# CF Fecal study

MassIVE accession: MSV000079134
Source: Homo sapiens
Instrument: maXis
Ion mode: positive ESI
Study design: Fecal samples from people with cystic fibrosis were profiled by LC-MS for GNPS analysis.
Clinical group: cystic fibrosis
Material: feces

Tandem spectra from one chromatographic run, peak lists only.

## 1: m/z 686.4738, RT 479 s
tall (>33%): 351.251, 361.271
medium (8-33%): 249.123, 352.254, 359.258, 362.274, 366.202, 686.471
short (<8%): 102.055, 120.082, 162.093, 207.110, 215.138, 231.112, 235.109, 250.128, 303.266, 353.254, 360.261, 367.208, 391.246, 408.214

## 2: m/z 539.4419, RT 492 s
tall (>33%): 128.106, 259.164, 287.196, 288.197, 539.444
medium (8-33%): 110.099, 114.091, 129.112, 174.112, 217.155, 245.186, 260.169, 277.255, 537.420
short (<8%): 146.119, 218.153, 246.182, 257.151, 303.273, 305.285, 319.253, 537.307

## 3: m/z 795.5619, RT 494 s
tall (>33%): 229.155, 392.352, 475.291, 795.564
medium (8-33%): 114.090, 230.159, 261.159, 263.136, 335.254, 355.263, 393.354, 476.295, 517.299, 567.415
short (<8%): 120.080, 183.149, 219.150, 247.145, 290.153, 376.228, 518.304, 568.418

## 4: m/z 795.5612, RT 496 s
tall (>33%): 229.155, 392.352, 475.292
medium (8-33%): 114.091, 230.157, 261.160, 393.357, 476.292, 517.302, 795.560
short (<8%): 162.093, 219.150, 262.167, 263.136, 303.265, 355.262, 376.219, 470.320, 476.212, 477.295, 538.527, 567.410

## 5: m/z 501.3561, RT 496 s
tall (>33%): 501.355
medium (8-33%): 156.082, 162.089, 247.110, 499.094, 499.324
short (<8%): 160.070, 224.088, 298.159, 304.284, 341.171, 352.255, 365.175, 381.181, 499.383

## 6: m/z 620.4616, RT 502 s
tall (>33%): 142.086, 185.128, 348.289, 361.321, 477.991, 540.005, 620.461
medium (8-33%): 143.087, 143.117, 178.091, 188.068, 248.234, 287.950, 295.166, 337.173, 349.289, 354.939, 362.325, 393.968, 415.971, 475.998, 558.017

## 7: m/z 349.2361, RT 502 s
tall (>33%): 349.236
short (<8%): 220.214, 230.132, 237.220, 238.222, 312.259, 330.265

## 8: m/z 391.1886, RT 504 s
tall (>33%): 271.149, 273.146, 391.189
medium (8-33%): 145.006, 272.153, 299.146, 301.139, 317.153, 319.149, 320.159, 373.179
short (<8%): 161.027, 173.041, 177.035, 187.057, 201.067, 229.096, 277.254, 318.154, 375.179, 377.340, 389.275

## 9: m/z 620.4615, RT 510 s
tall (>33%): 321.240, 620.462
medium (8-33%): 142.085, 156.079, 185.128, 213.122, 245.187, 248.234, 289.950, 322.247, 331.954, 333.946, 348.290, 361.318, 393.976, 477.992, 493.997, 520.409, 521.415, 540.007, 541.009, 558.013

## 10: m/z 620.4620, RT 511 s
tall (>33%): 185.128, 620.460
medium (8-33%): 165.092, 171.115, 208.966, 245.181, 248.237, 329.956, 331.955, 348.291, 361.323, 393.971, 413.979, 415.973, 455.988, 475.992, 477.978, 520.407, 540.003, 558.015, 602.431, 618.435

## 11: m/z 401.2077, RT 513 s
tall (>33%): 341.188, 343.189, 365.189, 401.212
medium (8-33%): 162.011, 175.015, 187.021, 213.033, 215.034, 342.192, 366.196, 367.186, 383.199, 384.205, 385.199, 399.196, 399.251, 399.308
short (<8%): 161.001, 173.034, 301.143, 368.191

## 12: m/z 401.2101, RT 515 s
tall (>33%): 341.190, 343.188, 365.190, 401.211
medium (8-33%): 163.022, 173.040, 175.016, 175.037, 187.052, 189.040, 217.065, 342.189, 366.194, 367.187, 383.201, 385.198, 399.254
short (<8%): 213.033, 227.048, 269.091, 368.185, 384.204

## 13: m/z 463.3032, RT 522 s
tall (>33%): 463.302
medium (8-33%): 144.079, 165.093, 208.098, 417.202
short (<8%): 134.096, 162.094, 343.162, 345.157, 419.193, 460.302, 461.308

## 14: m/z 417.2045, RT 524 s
tall (>33%): 297.164, 299.162, 417.207
medium (8-33%): 163.016, 263.235, 298.168, 325.158, 326.158, 327.158, 343.169, 345.166
short (<8%): 159.024, 165.163, 186.044, 215.087, 241.100, 245.220, 300.171, 337.274, 399.199, 400.200, 401.194

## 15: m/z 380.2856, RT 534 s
tall (>33%): 247.242, 378.272, 380.283
medium (8-33%): 121.099, 131.086, 146.108, 147.118, 159.119, 203.180, 219.209, 245.224, 303.259, 321.277, 378.220

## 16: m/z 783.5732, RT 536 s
tall (>33%): 403.283
medium (8-33%): 401.267, 404.286, 405.295
short (<8%): 399.250, 400.255, 402.270

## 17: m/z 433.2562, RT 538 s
tall (>33%): 433.257
medium (8-33%): 313.158, 373.180, 374.183
short (<8%): 169.029, 173.038, 257.133, 259.135, 271.142, 273.122, 274.157, 293.129, 295.152, 296.146, 305.285, 311.144, 314.165, 315.157, 373.232, 374.238, 375.180, 376.185

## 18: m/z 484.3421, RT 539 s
tall (>33%): 162.091, 208.097, 484.341
medium (8-33%): 144.080, 163.094
short (<8%): 103.051, 105.071, 107.050, 120.080, 124.074, 131.048, 132.080, 134.098, 149.059, 165.094, 178.083, 180.103, 209.099, 250.101, 313.269, 384.286, 438.326

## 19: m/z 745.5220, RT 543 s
tall (>33%): 365.303, 375.251, 393.261, 405.298
medium (8-33%): 376.253, 394.264, 403.282, 406.301
short (<8%): 366.305, 373.269, 377.258, 379.283, 395.266, 404.285, 407.304

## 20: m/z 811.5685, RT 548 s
tall (>33%): 433.294
medium (8-33%): 401.266, 434.296
short (<8%): 339.291, 402.270, 435.300, 552.534, 553.543

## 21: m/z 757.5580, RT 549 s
tall (>33%): 401.268
medium (8-33%): 379.283, 402.270
short (<8%): 380.286, 403.273

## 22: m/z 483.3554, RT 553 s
tall (>33%): 483.356
medium (8-33%): 233.088
short (<8%): 134.099, 162.090, 208.098, 209.098, 231.112, 331.161, 453.340

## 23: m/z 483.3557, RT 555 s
tall (>33%): 483.355
medium (8-33%): 208.095, 323.295
short (<8%): 120.081, 142.038, 144.081, 162.090, 231.111, 233.086, 247.108, 248.110, 301.252, 481.316

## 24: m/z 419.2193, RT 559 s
tall (>33%): 299.180, 419.222
medium (8-33%): 215.088, 300.183, 301.177, 327.174, 328.176, 339.175, 345.184, 347.185, 365.197, 401.214
short (<8%): 107.089, 151.019, 202.071, 305.142, 329.172, 341.171, 357.181, 402.218, 403.212

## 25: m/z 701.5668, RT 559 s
tall (>33%): 363.287
medium (8-33%): 364.289, 379.280, 701.566
short (<8%): 313.271, 349.273, 358.265, 375.245, 377.265, 380.285, 698.484, 699.563

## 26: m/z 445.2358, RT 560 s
tall (>33%): 445.237
medium (8-33%): 165.090, 173.038, 325.195, 327.177, 367.203, 385.216, 387.213, 427.227
short (<8%): 159.995, 173.002, 243.079, 255.116, 326.196, 328.184, 329.174, 337.195, 339.211, 349.195, 365.188, 368.212, 369.202

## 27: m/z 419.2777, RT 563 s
tall (>33%): 419.276
medium (8-33%): 339.173, 417.262
short (<8%): 210.085, 255.085, 273.144, 297.127, 315.174, 318.173, 341.174, 357.190, 359.254, 392.285

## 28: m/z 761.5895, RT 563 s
tall (>33%): 405.299
medium (8-33%): 377.267, 379.282, 380.285, 406.302
short (<8%): 378.270, 401.267, 407.303

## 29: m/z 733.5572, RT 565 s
tall (>33%): 377.268
medium (8-33%): 378.271, 379.282
short (<8%): 380.285

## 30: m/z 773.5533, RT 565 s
tall (>33%): 377.267, 419.277
medium (8-33%): 378.269, 416.315, 420.280
short (<8%): 379.280, 414.294, 417.261, 417.321, 421.285

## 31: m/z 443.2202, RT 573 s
tall (>33%): 365.189, 367.189, 443.221
medium (8-33%): 173.039, 213.032, 299.158, 303.270, 304.271, 321.281, 341.190, 366.191, 368.189, 370.309, 371.312, 383.201, 385.195
short (<8%): 174.047, 191.030, 337.197, 339.194, 384.206, 425.211

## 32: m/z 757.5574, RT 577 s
tall (>33%): 403.282
medium (8-33%): 377.266, 404.285
short (<8%): 378.269, 405.292

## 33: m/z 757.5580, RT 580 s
tall (>33%): 377.267, 403.281
medium (8-33%): 378.270, 404.285, 405.295
short (<8%): 125.021, 295.262, 379.272, 399.250, 400.254, 401.265

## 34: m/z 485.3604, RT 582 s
tall (>33%): 485.359
medium (8-33%): 166.084, 208.096
short (<8%): 91.053, 120.082, 162.092, 301.256, 319.261, 320.269

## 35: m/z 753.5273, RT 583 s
tall (>33%): 377.267, 399.250
medium (8-33%): 378.269, 400.254, 403.283
short (<8%): 125.021, 335.259, 379.270, 395.278, 396.281, 401.261

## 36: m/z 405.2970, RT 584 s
tall (>33%): 403.282, 405.297
short (<8%): 122.064, 346.311, 403.338

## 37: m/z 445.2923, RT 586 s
tall (>33%): 445.292
medium (8-33%): 135.116, 147.117, 191.180, 203.180, 217.198, 218.198, 235.203, 425.381, 426.339, 443.389
short (<8%): 109.099, 119.080, 120.080, 165.093, 205.194, 207.176, 367.183, 426.375

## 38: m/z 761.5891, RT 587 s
tall (>33%): 381.298, 403.282
medium (8-33%): 382.301, 404.286
short (<8%): 405.291

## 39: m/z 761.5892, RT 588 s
tall (>33%): 381.297, 403.282
medium (8-33%): 382.302, 404.285
short (<8%): 377.264, 405.287

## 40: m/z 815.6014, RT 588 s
tall (>33%): 435.308
medium (8-33%): 403.282, 404.288, 436.312, 654.598
short (<8%): 138.057, 262.253, 401.272, 405.293, 433.274, 437.312, 438.306, 446.287, 552.535, 553.538, 636.596, 655.618

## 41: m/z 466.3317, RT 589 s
tall (>33%): 466.333
medium (8-33%): 119.048, 123.044, 187.144
short (<8%): 120.052, 120.083, 121.063, 147.043, 147.064, 165.056, 186.088, 189.106, 198.093, 232.088, 244.097, 284.126, 302.286, 303.273, 314.281, 420.320, 464.310

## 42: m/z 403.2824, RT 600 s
tall (>33%): 403.283
medium (8-33%): 329.190
short (<8%): 105.071, 109.099, 146.981, 219.043, 261.263, 263.265, 315.131, 317.146, 319.129, 322.177, 331.188, 355.186, 359.179, 360.194, 362.192, 375.192, 378.200, 380.189, 382.194, 401.263

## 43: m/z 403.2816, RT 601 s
tall (>33%): 403.282
medium (8-33%): 289.287, 307.300, 329.190, 331.189, 401.266
short (<8%): 109.101, 121.099, 123.115, 149.131, 161.004, 231.081, 233.067, 290.292, 321.150, 327.177, 330.193, 349.314, 350.310, 355.179, 367.321, 373.225

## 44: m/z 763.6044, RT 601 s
tall (>33%): 379.283, 407.314
medium (8-33%): 380.285, 408.317
short (<8%): 381.288, 404.281, 409.319

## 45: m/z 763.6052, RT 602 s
tall (>33%): 379.283, 407.314
medium (8-33%): 380.285, 408.316
short (<8%): 381.289, 403.281

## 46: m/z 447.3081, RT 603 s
tall (>33%): 447.306
medium (8-33%): 329.190
short (<8%): 327.208, 331.181, 369.224, 370.225, 379.277, 387.233, 429.261

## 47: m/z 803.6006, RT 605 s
tall (>33%): 379.283, 447.309
medium (8-33%): 380.286, 448.313
short (<8%): 449.314

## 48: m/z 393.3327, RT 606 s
tall (>33%): 393.333
medium (8-33%): 391.279
short (<8%): 114.053, 121.098, 132.102, 137.132, 147.116, 149.025, 163.149, 263.244, 350.335, 361.277

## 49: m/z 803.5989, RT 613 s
tall (>33%): 405.298, 421.293
medium (8-33%): 406.301, 422.296
short (<8%): 361.271, 407.300, 423.301

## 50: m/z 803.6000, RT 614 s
tall (>33%): 405.298, 421.293
medium (8-33%): 406.301, 422.296
short (<8%): 125.022, 361.273, 407.305, 423.300

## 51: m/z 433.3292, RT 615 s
tall (>33%): 433.331
medium (8-33%): 431.311
short (<8%): 162.057, 358.350, 386.338

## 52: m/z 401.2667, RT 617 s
tall (>33%): 401.267
medium (8-33%): 305.282
short (<8%): 109.103, 306.287, 323.293, 381.295, 382.302

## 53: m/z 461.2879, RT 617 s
tall (>33%): 461.288
medium (8-33%): 165.091
short (<8%): 94.067, 109.099, 121.105, 126.024, 138.098, 148.114, 149.130, 152.080, 166.095, 259.239, 314.286, 320.266, 379.285, 401.269, 402.268, 413.344, 459.361

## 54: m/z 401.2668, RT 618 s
tall (>33%): 401.267
short (<8%): 117.057, 119.087, 266.255, 305.281, 323.285, 339.288, 381.297, 382.303

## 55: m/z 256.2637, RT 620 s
tall (>33%): 256.264
medium (8-33%): 238.252

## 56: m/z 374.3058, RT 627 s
tall (>33%): 374.306
medium (8-33%): 152.071
short (<8%): 108.081, 124.077, 140.072, 153.073, 161.137, 166.084, 194.127, 262.178

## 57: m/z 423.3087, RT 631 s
tall (>33%): 423.308
short (<8%): 147.012, 147.116, 195.122, 200.202, 285.245, 293.110, 337.192, 363.291, 365.190, 421.327

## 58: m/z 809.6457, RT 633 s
tall (>33%): 423.308
medium (8-33%): 405.298, 406.299, 407.305, 409.327, 424.310
short (<8%): 114.089, 148.009, 267.289, 283.017, 328.279, 405.236, 410.335, 413.263, 425.313, 548.508, 806.507, 807.523

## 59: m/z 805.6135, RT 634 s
tall (>33%): 405.298
medium (8-33%): 406.302, 423.308
short (<8%): 125.020, 407.303, 424.310

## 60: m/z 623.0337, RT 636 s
tall (>33%): 621.477, 623.031
medium (8-33%): 170.117, 171.120, 230.138, 242.291, 283.204, 291.945, 343.225, 351.958, 393.969, 475.987, 477.992, 540.007, 541.003, 558.031, 621.376

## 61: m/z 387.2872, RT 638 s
tall (>33%): 385.272, 387.286
short (<8%): 385.707

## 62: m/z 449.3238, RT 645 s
tall (>33%): 449.323
medium (8-33%): 165.093
short (<8%): 144.077, 182.099

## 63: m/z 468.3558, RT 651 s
tall (>33%): 468.356
medium (8-33%): 165.092, 287.276, 307.291, 466.533
short (<8%): 109.102, 149.134, 161.129, 186.064, 347.299, 348.298, 408.315
